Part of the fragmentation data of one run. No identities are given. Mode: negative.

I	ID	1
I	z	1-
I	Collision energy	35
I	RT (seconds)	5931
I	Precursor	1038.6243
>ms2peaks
357.270:2
678.536:3
679.539:6
696.582:3
697.513:5
795.465:2
1003.514:11
1004.694:6
1021.603:100
1022.608:44
END

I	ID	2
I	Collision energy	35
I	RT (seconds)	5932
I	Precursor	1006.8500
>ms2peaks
339.334:5
452.411:4
664.430:19
665.463:4
776.608:3
794.506:4
970.580:13
988.606:100
989.643:6
END

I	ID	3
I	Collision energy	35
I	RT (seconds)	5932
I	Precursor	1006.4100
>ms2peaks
339.270:5
452.394:6
664.546:17
776.569:2
794.500:3
831.678:3
970.551:13
988.660:100
END

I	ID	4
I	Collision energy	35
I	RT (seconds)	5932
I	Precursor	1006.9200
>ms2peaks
339.285:5
452.419:4
664.527:19
665.556:4
762.412:2
794.645:3
831.596:3
970.608:13
988.599:100
989.681:16
END

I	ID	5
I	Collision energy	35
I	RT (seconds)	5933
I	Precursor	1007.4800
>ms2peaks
339.248:5
452.446:5
664.513:21
665.547:10
776.559:3
794.540:4
970.604:14
971.552:8
988.630:100
989.683:50
END

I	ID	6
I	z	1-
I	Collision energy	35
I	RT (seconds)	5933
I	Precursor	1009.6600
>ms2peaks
339.301:3
453.440:3
664.575:3
665.592:11
666.604:13
667.579:5
972.635:13
973.676:7
990.636:100
991.684:45
END

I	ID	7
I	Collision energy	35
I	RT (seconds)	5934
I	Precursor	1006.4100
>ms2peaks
323.236:2
339.275:4
452.367:5
664.513:22
776.524:3
794.528:3
970.562:15
988.650:100
END

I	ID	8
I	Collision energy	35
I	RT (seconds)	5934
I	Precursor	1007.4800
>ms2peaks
323.102:2
339.251:6
452.367:7
664.550:18
665.638:10
794.454:5
970.609:13
971.731:7
988.641:100
989.640:52
END

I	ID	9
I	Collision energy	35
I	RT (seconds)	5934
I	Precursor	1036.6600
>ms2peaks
339.308:8
452.455:12
694.520:8
795.559:8
796.535:14
818.474:13
836.591:15
974.551:7
1000.680:14
1018.658:100
END

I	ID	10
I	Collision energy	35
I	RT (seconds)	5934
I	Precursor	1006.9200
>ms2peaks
339.219:5
452.407:5
664.542:18
665.525:4
776.543:2
794.612:3
970.609:12
988.637:100
989.654:11
END

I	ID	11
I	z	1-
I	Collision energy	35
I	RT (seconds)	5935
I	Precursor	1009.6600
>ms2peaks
339.281:4
453.402:3
664.536:3
665.585:10
666.577:13
667.612:4
972.577:11
973.726:6
990.614:100
991.650:41
END

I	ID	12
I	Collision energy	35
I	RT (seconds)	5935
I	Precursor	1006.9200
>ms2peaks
339.204:5
452.341:5
664.500:20
665.437:4
776.537:2
794.461:2
831.524:2
970.584:14
988.595:100
989.621:10
END

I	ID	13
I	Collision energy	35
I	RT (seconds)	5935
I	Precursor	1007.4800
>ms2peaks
323.196:3
339.355:7
452.434:6
664.515:23
665.532:11
776.553:3
970.656:13
971.635:7
988.617:100
989.741:50
END

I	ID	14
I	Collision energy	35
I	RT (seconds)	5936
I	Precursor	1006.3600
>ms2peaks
339.200:5
452.414:6
664.524:23
665.591:3
776.584:3
794.543:3
831.561:3
970.623:15
988.609:100
END

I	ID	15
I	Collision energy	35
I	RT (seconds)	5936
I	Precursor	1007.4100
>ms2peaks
339.282:6
452.365:5
664.531:21
665.463:8
776.522:3
794.623:3
970.507:11
971.532:7
988.620:100
989.611:48
END

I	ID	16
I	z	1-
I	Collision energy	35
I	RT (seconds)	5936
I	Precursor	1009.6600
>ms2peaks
340.295:2
453.413:3
664.627:4
665.589:9
666.611:12
667.586:3
972.586:12
973.719:6
990.630:100
991.701:37
END

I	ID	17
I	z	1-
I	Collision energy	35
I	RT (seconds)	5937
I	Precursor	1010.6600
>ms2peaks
340.372:3
665.563:5
666.539:8
667.578:12
668.527:7
973.712:7
974.754:16
990.522:6
991.844:61
992.669:100
END

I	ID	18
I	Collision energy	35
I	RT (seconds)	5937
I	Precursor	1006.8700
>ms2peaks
339.342:5
452.440:5
664.552:19
665.489:3
776.495:3
794.562:3
831.709:2
970.572:14
988.596:100
989.645:4
END

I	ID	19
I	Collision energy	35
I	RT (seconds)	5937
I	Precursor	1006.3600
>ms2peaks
339.270:5
452.440:5
664.504:19
665.573:3
776.578:4
794.415:2
970.606:12
988.617:100
END

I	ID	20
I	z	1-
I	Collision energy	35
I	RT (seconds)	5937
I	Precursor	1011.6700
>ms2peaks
666.626:8
667.680:8
668.560:8
669.543:5
974.583:8
975.582:9
990.802:3
991.760:9
992.646:65
993.621:100
END

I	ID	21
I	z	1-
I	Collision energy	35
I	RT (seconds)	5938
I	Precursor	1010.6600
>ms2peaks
340.265:2
342.307:2
665.676:4
666.605:5
667.536:7
668.510:5
974.645:13
990.730:8
991.830:19
992.647:100
END

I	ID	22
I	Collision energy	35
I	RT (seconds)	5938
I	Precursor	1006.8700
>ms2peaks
339.283:5
452.345:4
664.503:19
665.468:4
776.555:3
794.611:3
831.540:3
970.599:14
988.602:100
989.596:6
END

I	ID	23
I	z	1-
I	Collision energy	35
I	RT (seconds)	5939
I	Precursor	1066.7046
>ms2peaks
339.403:6
452.363:8
683.678:7
724.710:7
822.591:9
836.491:7
854.730:4
902.033:4
1030.595:15
1048.723:100
END

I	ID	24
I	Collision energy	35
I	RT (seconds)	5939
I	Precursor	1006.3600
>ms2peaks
339.182:4
452.283:5
664.495:20
665.519:3
776.625:2
794.597:3
831.655:3
970.640:12
988.601:100
END

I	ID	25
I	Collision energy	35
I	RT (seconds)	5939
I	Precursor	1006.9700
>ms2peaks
339.386:7
452.354:6
664.495:22
665.586:5
776.501:3
794.525:3
831.655:3
970.601:15
988.615:100
989.586:24
END

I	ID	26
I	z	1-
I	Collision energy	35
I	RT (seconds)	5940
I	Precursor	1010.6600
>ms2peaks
454.457:3
665.539:7
666.557:12
667.566:11
668.568:5
973.799:11
974.720:11
991.068:17
991.694:73
992.645:100
END

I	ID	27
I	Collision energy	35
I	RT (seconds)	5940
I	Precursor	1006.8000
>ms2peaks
339.276:5
452.320:5
664.525:22
665.584:3
776.543:3
794.582:4
831.655:3
970.618:16
988.603:100
989.609:5
END

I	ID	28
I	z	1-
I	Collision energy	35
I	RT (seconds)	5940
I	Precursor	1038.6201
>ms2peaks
339.336:4
452.432:2
470.364:2
678.564:10
683.486:2
696.485:9
794.495:4
1002.516:14
1019.740:14
1020.692:100
END

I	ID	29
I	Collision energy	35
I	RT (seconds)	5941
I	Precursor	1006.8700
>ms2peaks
339.264:5
452.483:5
664.492:18
665.638:6
776.619:3
794.632:3
831.692:2
970.605:16
988.658:100
989.646:12
END

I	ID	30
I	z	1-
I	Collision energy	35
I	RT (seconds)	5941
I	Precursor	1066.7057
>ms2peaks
494.294:3
512.583:3
724.540:11
778.838:3
818.588:3
935.604:6
1030.609:16
1048.697:100
END

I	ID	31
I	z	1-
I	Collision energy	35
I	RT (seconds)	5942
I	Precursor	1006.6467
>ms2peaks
339.332:6
452.492:5
664.550:18
665.457:3
776.484:3
794.556:3
831.589:3
970.618:14
988.618:100
END

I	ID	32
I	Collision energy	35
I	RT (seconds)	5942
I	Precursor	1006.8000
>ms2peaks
339.350:5
452.432:5
664.524:19
665.462:2
776.514:2
794.465:2
970.629:14
988.648:100
989.607:2
END

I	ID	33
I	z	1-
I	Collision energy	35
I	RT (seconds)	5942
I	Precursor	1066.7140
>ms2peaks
339.199:3
452.449:4
665.658:6
679.436:2
724.616:9
776.582:2
818.755:6
836.440:6
1030.724:5
1048.677:100
END

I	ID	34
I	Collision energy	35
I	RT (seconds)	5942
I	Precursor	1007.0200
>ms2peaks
339.264:5
452.345:5
664.526:23
665.505:7
776.480:3
794.637:4
970.585:14
971.717:4
988.630:100
989.650:29
END

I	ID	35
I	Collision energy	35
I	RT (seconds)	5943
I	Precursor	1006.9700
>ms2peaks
339.353:5
452.316:5
664.578:18
665.525:4
776.550:2
794.543:3
831.641:2
970.606:16
988.604:100
989.618:15
END

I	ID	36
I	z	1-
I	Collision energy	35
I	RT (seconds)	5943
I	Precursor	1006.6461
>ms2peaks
339.313:5
452.429:5
664.550:20
665.566:3
776.511:3
794.493:3
831.638:2
970.705:12
988.617:100
END

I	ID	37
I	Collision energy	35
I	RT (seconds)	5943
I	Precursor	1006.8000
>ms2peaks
339.368:5
452.349:5
664.485:19
665.525:4
776.624:3
794.591:3
831.541:3
970.677:13
988.635:100
989.710:3
END

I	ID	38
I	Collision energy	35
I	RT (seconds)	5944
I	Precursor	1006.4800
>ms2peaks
339.260:5
452.473:6
664.531:19
776.462:3
794.655:3
831.585:2
970.609:14
988.622:100
END

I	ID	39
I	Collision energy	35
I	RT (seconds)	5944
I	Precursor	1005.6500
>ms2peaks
986.358:100
END

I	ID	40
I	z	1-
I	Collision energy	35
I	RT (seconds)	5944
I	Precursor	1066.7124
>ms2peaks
452.406:3
724.522:7
725.592:6
823.430:3
837.583:5
892.647:3
1030.602:4
1031.691:7
1048.650:37
1049.663:100
END

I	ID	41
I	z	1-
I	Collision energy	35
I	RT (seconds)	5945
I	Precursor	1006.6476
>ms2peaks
339.236:6
452.412:6
664.536:19
776.536:3
794.547:2
831.597:2
970.573:15
988.637:100
END

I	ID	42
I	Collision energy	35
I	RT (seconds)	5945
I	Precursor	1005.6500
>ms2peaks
552.552:60
664.219:60
681.486:100
830.268:43
987.751:32
END

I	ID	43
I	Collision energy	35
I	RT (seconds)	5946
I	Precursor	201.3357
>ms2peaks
130.185:100
END

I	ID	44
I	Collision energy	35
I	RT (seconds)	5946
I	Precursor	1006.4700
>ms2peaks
339.342:4
452.472:5
664.520:20
665.614:2
776.547:4
794.511:3
831.519:2
970.677:15
988.609:100
END

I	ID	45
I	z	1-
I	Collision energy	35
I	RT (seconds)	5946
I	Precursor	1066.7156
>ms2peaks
339.279:4
452.405:5
724.583:10
725.666:5
822.459:5
854.559:5
1030.641:8
1031.680:14
1048.635:87
1049.768:100
END

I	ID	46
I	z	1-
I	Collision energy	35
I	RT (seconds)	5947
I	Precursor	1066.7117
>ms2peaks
339.250:4
452.430:6
724.607:12
725.734:6
822.443:5
836.552:4
1030.663:6
1031.761:7
1048.660:100
1049.666:99
END

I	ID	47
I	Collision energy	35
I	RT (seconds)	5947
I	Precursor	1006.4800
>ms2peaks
339.266:4
452.386:5
664.566:19
665.476:3
776.560:3
831.685:2
970.627:13
988.624:100
END

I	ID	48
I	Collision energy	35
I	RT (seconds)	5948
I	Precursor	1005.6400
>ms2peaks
665.912:15
680.416:100
958.801:15
986.261:14
END

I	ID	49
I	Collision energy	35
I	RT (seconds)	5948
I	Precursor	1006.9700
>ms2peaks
339.281:4
452.348:6
664.543:19
665.560:4
762.399:2
776.518:3
831.589:3
970.643:12
988.624:100
989.605:23
END

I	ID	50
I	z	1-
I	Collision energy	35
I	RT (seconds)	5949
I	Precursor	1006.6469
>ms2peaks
339.258:6
452.369:5
453.434:3
664.563:15
665.493:14
795.591:3
970.790:11
971.666:14
988.650:68
989.725:100
END

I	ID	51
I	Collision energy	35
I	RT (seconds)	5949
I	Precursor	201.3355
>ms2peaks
93.016:100
END

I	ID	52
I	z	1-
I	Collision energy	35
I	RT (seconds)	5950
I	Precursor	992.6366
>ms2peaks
339.304:5
452.540:3
455.524:2
650.553:20
664.526:2
666.501:2
748.491:3
956.635:12
973.863:14
974.656:100
END

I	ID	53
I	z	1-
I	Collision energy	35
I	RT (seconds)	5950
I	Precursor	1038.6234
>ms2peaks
339.254:9
470.392:4
678.491:9
696.358:15
812.544:4
976.766:3
994.681:4
1002.651:25
1020.094:49
1020.806:100
END

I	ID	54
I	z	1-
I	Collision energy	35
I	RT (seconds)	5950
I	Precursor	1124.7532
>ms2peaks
339.326:10
452.339:20
494.266:3
512.326:3
710.577:18
808.668:3
908.537:9
926.599:4
1088.566:3
1106.583:100
END

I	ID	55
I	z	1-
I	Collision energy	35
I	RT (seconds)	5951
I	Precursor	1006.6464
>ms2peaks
339.244:6
452.350:6
664.539:23
665.543:12
776.517:3
794.506:3
970.642:15
971.700:9
988.622:100
989.619:73
END

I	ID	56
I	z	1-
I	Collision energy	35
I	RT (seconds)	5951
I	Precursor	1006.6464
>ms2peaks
339.276:4
340.299:4
453.405:4
664.568:8
665.567:20
666.546:13
971.568:11
972.730:16
989.663:92
990.626:100
END

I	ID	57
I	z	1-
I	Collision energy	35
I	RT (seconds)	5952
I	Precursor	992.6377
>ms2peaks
424.271:5
453.462:4
650.509:14
664.497:3
666.711:4
667.633:4
748.621:3
956.544:14
973.949:14
974.617:100
END

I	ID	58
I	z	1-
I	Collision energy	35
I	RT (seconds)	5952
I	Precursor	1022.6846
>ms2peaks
339.337:5
452.464:3
680.665:12
778.497:2
986.616:6
1004.622:100
END

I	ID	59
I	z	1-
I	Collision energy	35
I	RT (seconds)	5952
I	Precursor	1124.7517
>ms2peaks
339.327:14
452.373:21
494.386:4
710.613:24
808.478:3
908.556:10
926.642:7
1034.734:4
1088.628:4
1106.548:100
END

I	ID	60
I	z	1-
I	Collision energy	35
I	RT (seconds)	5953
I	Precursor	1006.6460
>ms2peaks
339.267:6
452.330:6
664.549:20
665.544:15
776.509:4
794.513:4
970.548:12
971.582:14
988.623:90
989.580:100
END

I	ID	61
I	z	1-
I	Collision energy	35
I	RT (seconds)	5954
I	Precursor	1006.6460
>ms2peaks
339.293:5
453.409:4
664.545:7
665.591:18
666.560:8
795.550:3
971.667:12
972.639:10
989.648:100
990.618:68
END

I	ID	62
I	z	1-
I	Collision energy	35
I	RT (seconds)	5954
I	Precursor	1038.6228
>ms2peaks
339.314:5
470.359:5
696.628:13
794.559:5
812.344:5
993.647:5
1001.990:5
1002.672:18
1019.854:31
1020.625:100
END

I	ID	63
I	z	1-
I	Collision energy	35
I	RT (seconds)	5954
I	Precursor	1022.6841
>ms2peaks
339.240:2
452.500:4
680.518:13
778.701:3
847.438:2
986.612:7
1004.605:100
END

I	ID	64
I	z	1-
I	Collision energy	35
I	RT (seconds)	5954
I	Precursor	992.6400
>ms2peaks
339.208:6
452.377:3
650.502:16
664.509:9
666.658:3
667.575:3
766.481:3
956.643:15
973.902:13
974.600:100
END

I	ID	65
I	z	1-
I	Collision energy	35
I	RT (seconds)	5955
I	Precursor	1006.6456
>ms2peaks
339.315:5
452.424:4
453.377:4
664.560:8
665.574:18
666.552:10
971.611:12
972.575:14
989.616:100
990.610:89
END

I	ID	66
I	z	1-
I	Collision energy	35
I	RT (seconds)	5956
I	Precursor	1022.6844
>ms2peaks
339.251:3
452.435:3
680.543:13
778.544:4
847.611:2
986.710:7
1004.631:100
END

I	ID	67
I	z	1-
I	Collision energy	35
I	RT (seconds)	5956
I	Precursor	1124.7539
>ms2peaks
339.280:11
452.494:20
512.432:3
710.562:21
808.590:3
866.628:3
908.650:8
926.551:5
1088.810:3
1106.537:100
END

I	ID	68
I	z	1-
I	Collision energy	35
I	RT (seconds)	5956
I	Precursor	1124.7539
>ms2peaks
339.266:20
452.357:24
453.359:5
710.525:30
711.537:10
908.507:11
926.567:9
1088.643:4
1106.655:100
1107.694:57
END

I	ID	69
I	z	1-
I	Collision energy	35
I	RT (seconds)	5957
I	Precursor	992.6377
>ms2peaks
339.291:4
452.433:4
650.554:10
651.589:4
664.540:10
762.407:3
956.681:13
957.638:4
974.629:100
975.569:38
END

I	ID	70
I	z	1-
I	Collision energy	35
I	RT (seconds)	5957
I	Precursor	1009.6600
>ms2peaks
339.398:2
453.438:2
664.626:3
665.634:8
666.609:10
667.666:2
972.671:12
973.712:3
990.601:100
991.577:21
END

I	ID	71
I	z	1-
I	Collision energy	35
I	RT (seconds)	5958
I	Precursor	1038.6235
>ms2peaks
339.400:6
470.335:6
696.476:16
697.585:12
794.443:5
812.580:3
1002.537:14
1003.689:14
1020.561:100
1021.649:100
END

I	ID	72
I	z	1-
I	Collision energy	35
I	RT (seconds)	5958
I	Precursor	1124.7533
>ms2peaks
339.272:17
452.358:26
453.391:7
710.569:26
711.580:9
908.521:12
909.588:7
926.573:6
1106.625:100
1107.725:60
END

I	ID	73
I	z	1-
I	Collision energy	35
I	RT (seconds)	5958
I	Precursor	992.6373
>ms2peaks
339.292:5
452.377:4
650.532:9
651.540:4
664.540:13
665.611:3
956.588:13
957.721:6
974.604:100
975.598:37
END

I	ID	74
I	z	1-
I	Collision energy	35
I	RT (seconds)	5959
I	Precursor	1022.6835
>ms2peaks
339.262:3
452.421:4
680.608:15
681.602:6
778.472:5
847.650:3
986.683:6
987.711:5
1004.711:100
1005.617:65
END

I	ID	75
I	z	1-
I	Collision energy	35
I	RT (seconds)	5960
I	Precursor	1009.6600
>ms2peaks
339.280:3
453.458:2
664.654:3
665.620:8
666.583:11
667.570:4
972.611:12
973.704:6
990.631:100
991.606:39
END

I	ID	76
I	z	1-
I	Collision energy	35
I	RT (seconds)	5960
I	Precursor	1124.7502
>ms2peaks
339.274:15
452.354:23
453.382:5
710.580:26
711.558:11
908.555:10
909.538:5
926.616:6
1106.650:100
1107.646:53
END

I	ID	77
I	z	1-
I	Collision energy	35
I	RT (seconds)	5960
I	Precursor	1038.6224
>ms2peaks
339.301:5
470.319:7
696.497:15
697.602:11
794.474:5
795.385:4
1002.642:11
1003.657:16
1020.607:82
1021.559:100
END

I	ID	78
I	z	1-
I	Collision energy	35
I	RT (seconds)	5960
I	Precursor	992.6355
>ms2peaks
339.293:6
452.388:5
650.552:6
651.610:4
664.580:14
665.591:5
956.682:14
957.759:7
974.649:100
975.618:49
END

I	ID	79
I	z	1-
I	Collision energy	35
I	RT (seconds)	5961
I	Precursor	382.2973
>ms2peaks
294.403:11
320.338:9
338.354:100
END

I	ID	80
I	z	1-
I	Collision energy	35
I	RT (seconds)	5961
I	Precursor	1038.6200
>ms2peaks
339.233:7
470.340:4
696.492:19
697.518:6
794.463:5
812.483:3
1002.572:15
1003.562:12
1020.605:100
1021.605:68
END

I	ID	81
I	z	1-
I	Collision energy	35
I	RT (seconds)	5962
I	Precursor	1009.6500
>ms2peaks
339.340:3
340.296:2
664.534:3
665.556:9
666.593:13
667.569:5
972.616:12
973.638:7
990.562:100
991.617:52
END

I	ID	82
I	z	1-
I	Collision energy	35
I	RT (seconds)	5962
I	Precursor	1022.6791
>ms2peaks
339.287:4
452.407:3
680.579:15
681.644:8
778.572:4
847.597:3
986.663:5
987.727:7
1004.699:91
1005.704:100
END

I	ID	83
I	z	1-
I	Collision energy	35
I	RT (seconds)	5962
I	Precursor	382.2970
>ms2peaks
294.317:12
320.338:8
338.356:100
END

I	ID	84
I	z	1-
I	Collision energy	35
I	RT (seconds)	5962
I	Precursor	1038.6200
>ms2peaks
339.328:5
696.542:6
697.535:12
698.568:6
795.483:4
796.557:4
1003.585:14
1004.618:13
1021.619:100
1022.553:73
END

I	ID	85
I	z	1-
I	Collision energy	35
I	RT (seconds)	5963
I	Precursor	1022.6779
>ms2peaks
339.382:4
452.411:4
680.609:13
681.708:9
778.448:3
779.560:3
986.681:5
987.745:7
1004.709:77
1005.622:100
END

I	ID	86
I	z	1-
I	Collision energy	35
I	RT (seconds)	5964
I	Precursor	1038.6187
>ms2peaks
339.202:5
696.498:5
697.488:10
698.620:9
795.427:4
796.451:3
1003.661:13
1004.634:15
1021.578:72
1022.606:100
END

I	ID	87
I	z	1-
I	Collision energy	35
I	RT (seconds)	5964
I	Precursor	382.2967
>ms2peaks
294.399:11
320.309:9
338.334:100
END

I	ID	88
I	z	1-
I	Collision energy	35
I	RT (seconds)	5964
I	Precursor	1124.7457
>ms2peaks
339.232:11
340.369:5
452.355:13
453.357:9
710.577:9
711.560:17
712.626:4
909.633:8
1107.646:100
1108.668:34
END

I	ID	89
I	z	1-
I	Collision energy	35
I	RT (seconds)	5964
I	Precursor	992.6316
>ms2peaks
339.307:3
651.575:4
664.602:5
665.584:11
666.547:3
763.470:3
957.635:14
958.694:4
975.576:100
976.607:29
END

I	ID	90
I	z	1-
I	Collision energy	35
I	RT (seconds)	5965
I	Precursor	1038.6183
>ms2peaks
339.306:4
470.408:3
696.593:5
697.550:11
698.623:4
795.475:4
1003.560:17
1004.618:8
1021.610:100
1022.588:45
END

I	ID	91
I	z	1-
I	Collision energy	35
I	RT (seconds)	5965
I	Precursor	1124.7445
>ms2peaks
339.294:9
340.315:5
452.337:13
453.379:10
710.558:9
711.539:18
909.589:8
927.570:5
1107.663:100
1108.669:28
END

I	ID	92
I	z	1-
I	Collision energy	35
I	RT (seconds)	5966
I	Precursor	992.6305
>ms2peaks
339.344:4
452.383:3
651.580:3
664.562:6
665.594:13
763.604:3
957.665:13
958.682:5
975.611:100
976.618:30
END

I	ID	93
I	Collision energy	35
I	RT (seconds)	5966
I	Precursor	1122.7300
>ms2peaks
339.238:14
452.311:21
494.227:3
512.386:4
710.602:24
808.434:2
906.453:12
924.642:5
1086.680:5
1104.591:100
END

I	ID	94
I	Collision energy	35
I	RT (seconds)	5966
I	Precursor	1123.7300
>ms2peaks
339.281:16
452.357:25
453.431:4
512.437:4
710.543:24
711.606:9
906.475:8
924.588:5
1104.633:100
1105.617:49
END

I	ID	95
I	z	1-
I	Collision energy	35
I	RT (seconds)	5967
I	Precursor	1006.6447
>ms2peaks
339.343:4
452.421:6
664.516:20
665.539:3
776.521:3
794.518:2
831.601:2
970.572:14
988.610:100
END

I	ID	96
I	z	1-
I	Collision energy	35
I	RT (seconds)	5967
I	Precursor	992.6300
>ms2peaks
339.379:4
651.603:3
664.541:5
665.538:12
666.554:3
763.527:3
957.631:13
958.685:5
975.573:100
976.695:27
END

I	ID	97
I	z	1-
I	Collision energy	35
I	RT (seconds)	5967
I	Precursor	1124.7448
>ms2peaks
339.267:8
340.332:5
452.354:13
453.447:10
710.545:7
711.548:15
909.554:7
1089.639:5
1107.646:100
1108.692:26
END

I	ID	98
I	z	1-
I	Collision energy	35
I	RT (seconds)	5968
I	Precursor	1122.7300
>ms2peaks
339.235:11
452.344:21
494.333:3
512.460:4
710.552:25
864.531:3
906.464:10
924.562:5
1086.624:4
1104.651:100
END

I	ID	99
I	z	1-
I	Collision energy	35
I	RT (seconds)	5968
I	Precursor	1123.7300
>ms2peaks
339.299:12
452.371:24
453.476:5
710.549:26
711.537:8
906.469:11
907.555:3
924.557:5
1104.631:100
1105.615:44
END

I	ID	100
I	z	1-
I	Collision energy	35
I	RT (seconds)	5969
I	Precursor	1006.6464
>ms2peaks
339.355:4
452.484:5
664.544:18
665.491:2
776.578:4
794.496:3
831.547:2
970.598:13
988.685:100
END

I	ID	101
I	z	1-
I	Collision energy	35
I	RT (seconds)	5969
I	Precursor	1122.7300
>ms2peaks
339.304:13
452.365:19
512.465:3
710.560:22
808.618:3
864.636:2
906.597:10
924.592:5
1086.722:4
1104.714:100
END

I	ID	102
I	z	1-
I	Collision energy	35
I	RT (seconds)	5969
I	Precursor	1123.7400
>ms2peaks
339.271:16
452.352:25
710.565:34
711.638:12
808.571:5
906.455:14
924.542:7
1086.714:6
1104.640:100
1105.638:60
END

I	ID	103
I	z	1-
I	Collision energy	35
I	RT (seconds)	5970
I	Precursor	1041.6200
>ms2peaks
339.270:3
685.517:2
697.548:6
698.547:9
699.515:4
796.489:4
1004.595:16
1005.694:7
1022.586:100
1023.605:43
END

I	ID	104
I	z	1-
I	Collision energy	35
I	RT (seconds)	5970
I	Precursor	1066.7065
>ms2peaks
339.204:12
452.340:17
494.370:2
696.599:18
724.583:2
822.436:5
864.481:11
882.693:5
1030.613:5
1048.630:100
END

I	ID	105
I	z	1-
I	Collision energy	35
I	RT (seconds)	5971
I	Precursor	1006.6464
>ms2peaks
339.337:5
452.407:6
664.528:22
665.478:3
776.504:3
794.568:3
831.461:2
970.591:15
988.576:100
END

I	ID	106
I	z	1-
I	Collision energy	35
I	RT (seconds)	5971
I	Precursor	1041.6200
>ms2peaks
339.242:3
340.324:3
697.583:5
698.512:11
699.510:5
796.484:4
1004.589:15
1005.598:11
1022.599:100
1023.541:67
END

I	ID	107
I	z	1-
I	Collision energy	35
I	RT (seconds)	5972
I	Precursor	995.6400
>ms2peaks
339.187:3
664.525:3
665.542:7
666.598:10
667.657:2
764.538:3
958.604:12
959.584:3
976.594:100
977.641:22
END

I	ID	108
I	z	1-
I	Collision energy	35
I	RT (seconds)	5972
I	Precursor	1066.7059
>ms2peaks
321.210:3
339.261:14
452.375:19
512.401:3
696.534:17
822.659:6
864.516:12
882.657:6
1030.626:7
1048.589:100
END

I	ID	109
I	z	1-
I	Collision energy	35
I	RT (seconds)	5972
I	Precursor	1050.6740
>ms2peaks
323.174:3
338.291:3
451.436:3
468.410:4
691.569:14
708.086:3
708.709:13
792.494:3
1014.630:14
1032.582:100
END

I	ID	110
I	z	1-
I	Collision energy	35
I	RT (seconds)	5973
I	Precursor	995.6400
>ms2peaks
339.355:2
453.429:2
664.598:3
665.665:7
666.635:8
764.576:3
958.613:13
959.631:3
976.599:100
977.602:20
END

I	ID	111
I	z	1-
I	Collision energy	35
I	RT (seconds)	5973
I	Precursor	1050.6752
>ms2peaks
323.225:3
338.190:4
451.431:3
468.469:5
691.563:14
708.657:21
792.574:2
810.602:2
1014.607:15
1032.626:100
END

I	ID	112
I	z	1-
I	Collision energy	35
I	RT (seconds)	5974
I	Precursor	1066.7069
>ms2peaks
339.329:14
452.340:19
512.457:3
696.603:16
724.598:2
822.612:6
864.486:12
882.530:8
1030.803:5
1048.667:100
END

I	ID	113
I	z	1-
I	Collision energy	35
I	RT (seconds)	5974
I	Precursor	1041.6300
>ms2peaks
339.299:3
472.370:2
697.556:5
698.537:9
699.570:3
796.451:4
1004.597:15
1005.690:6
1022.548:100
1023.619:33
END

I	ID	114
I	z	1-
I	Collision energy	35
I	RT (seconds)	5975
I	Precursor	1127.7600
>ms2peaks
339.242:6
340.320:6
452.417:8
453.396:8
711.544:7
712.525:12
909.731:5
910.566:6
1108.626:100
1109.662:25
END

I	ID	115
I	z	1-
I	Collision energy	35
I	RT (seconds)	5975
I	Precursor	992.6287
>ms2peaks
339.298:5
452.427:4
651.575:2
664.512:18
762.486:5
780.600:3
831.522:2
956.561:14
974.602:100
END

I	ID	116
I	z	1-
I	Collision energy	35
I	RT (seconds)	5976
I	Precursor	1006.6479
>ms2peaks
339.269:6
452.317:6
664.573:23
665.526:15
776.609:3
794.509:4
970.634:14
971.705:12
988.632:100
989.614:82
END

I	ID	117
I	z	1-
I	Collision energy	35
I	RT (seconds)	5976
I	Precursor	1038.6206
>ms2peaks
339.290:5
470.328:5
683.517:2
696.598:15
794.402:5
812.513:3
863.515:3
1002.543:17
1020.590:100
END

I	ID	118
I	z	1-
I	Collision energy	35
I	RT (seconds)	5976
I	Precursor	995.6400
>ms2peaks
339.262:2
453.347:2
664.553:2
665.698:8
666.596:8
764.498:3
958.622:13
959.638:3
976.609:100
977.670:22
END

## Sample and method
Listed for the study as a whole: food metagenome, blank sample
Instrument: LTQ-FT (Thermo Fisher Scientific)
Run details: food: Natto; organism: food metagenome
Study: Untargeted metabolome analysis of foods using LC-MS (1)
